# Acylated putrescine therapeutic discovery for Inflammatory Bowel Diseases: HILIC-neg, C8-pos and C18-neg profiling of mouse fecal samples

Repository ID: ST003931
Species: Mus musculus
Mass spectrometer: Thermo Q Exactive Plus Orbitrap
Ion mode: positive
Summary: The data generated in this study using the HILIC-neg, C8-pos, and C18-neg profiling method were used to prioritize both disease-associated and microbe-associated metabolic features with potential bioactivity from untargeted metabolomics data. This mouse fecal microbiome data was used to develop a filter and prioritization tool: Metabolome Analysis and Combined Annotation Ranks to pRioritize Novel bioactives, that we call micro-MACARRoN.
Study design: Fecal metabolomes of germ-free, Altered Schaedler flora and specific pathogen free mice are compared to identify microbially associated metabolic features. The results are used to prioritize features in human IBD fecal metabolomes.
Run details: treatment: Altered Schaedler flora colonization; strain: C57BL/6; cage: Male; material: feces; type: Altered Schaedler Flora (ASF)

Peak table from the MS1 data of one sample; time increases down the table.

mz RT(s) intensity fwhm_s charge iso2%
593.586 621 4.6e5 5 - -
686.642 622 8.5e5 4 1 -
611.598 622 8.4e5 4 1 9
744.629 622 3.5e5 3 1 21
615.569 623 3.1e5 7 1 -
893.721 627 5.3e5 5 1 20
675.568 627 4.2e5 4 1 15
668.656 627 9.5e5 4 1 10
367.321 627 4.7e5 3 1 -
619.602 627 9.4e5 4 1 11
888.766 627 4.8e5 5 1 20
583.464 627 1.2e6 4 1 12
576.551 627 8.1e5 4 1 15
567.490 627 6.7e5 5 1 -
688.658 627 4.9e5 4 1 13
463.430 627 2.4e5 4 1 -
666.676 628 7.5e5 4 1 15
804.781 628 2.4e5 5 - -
828.687 628 7.7e5 4 1 18
835.600 628 5.9e5 4 1 26
817.611 628 3.0e5 4 1 -
603.569 629 3.3e5 7 - -
664.660 629 9.6e5 4 1 -
581.587 629 3.1e5 6 1 -
686.643 629 3.0e5 4 1 -
802.727 631 5.4e5 8 1 -
663.629 631 3.4e5 4 1 -
662.625 631 2.6e5 4 - -
678.676 631 8.4e5 5 1 -
972.695 631 5.5e5 6 1 18
978.712 632 3.1e5 6 1 25
956.730 632 1.0e6 6 1 19
700.658 632 7.0e5 6 1 -
685.611 632 4.3e5 5 1 -
529.546 632 2.7e5 4 1 -
629.585 635 3.6e5 6 - -
550.556 635 2.6e5 5 1 -
865.690 635 2.7e5 4 1 19
705.616 636 2.5e5 3 1 -
638.588 636 4.6e5 3 1 12
643.543 636 3.3e5 4 1 14
576.572 636 5.9e5 3 1 9
581.527 636 4.7e5 3 1 -
712.645 636 2.3e5 7 1 -
702.674 638 8.0e5 4 1 12
680.692 638 1.0e6 5 1 13
759.605 638 9.1e5 3 1 18
775.580 638 2.7e5 3 1 19
754.650 638 1.0e6 4 - -
841.611 639 7.6e5 3 1 22
836.656 639 6.5e5 3 1 17
755.654 639 5.7e5 4 1 -
831.665 639 3.0e5 4 1 22
832.241 640 1.2e6 3 1 65
595.603 640 2.3e5 5 1 -
617.585 640 2.9e5 5 1 -
678.676 641 1.1e6 4 1 -
700.658 641 4.4e5 4 1 -
987.714 641 2.5e5 6 - -
816.742 642 5.1e5 8 - -
992.727 642 2.7e5 5 1 -
970.745 642 8.3e5 5 1 -
986.710 642 3.7e5 6 - -
895.737 642 2.4e5 5 1 28
890.782 642 2.3e5 4 1 -
817.745 643 3.1e5 7 - -
551.425 643 5.4e5 6 1 -
639.629 645 1.1e6 4 1 13
621.618 646 4.6e5 5 1 12
826.671 646 7.2e5 3 1 20
833.584 646 5.2e5 4 1 22
670.671 646 2.7e5 4 1 -
614.588 647 2.4e5 3 1 -
647.634 650 4.3e5 5 1 -
682.671 650 8.5e5 5 1 12
696.687 650 5.2e5 5 1 15
703.597 650 3.0e5 5 1 13
715.600 651 2.9e5 8 1 -
397.383 651 2.6e5 7 - -
730.650 651 2.6e5 3 1 17
771.605 652 2.5e5 4 - -
766.650 652 2.5e5 3 1 19
631.601 652 2.4e5 6 - -
706.708 652 3.2e5 4 1 -
728.690 652 3.0e5 4 1 17
640.603 653 3.2e5 4 1 -
645.558 654 2.8e5 3 1 -
708.687 654 3.6e5 5 - -
714.646 654 4.8e5 5 1 -
691.661 655 3.9e5 4 1 16
713.642 655 1.0e6 4 - -
376.297 657 2.4e5 30 - -
773.621 658 1.0e6 3 1 16
740.677 658 5.1e5 5 1 17
745.632 658 3.7e5 4 1 12
789.595 658 3.1e5 3 1 20
768.666 659 9.0e5 4 1 -
721.626 660 6.8e5 3 1 19
718.680 660 2.4e5 4 1 20
857.584 660 3.8e5 7 1 26
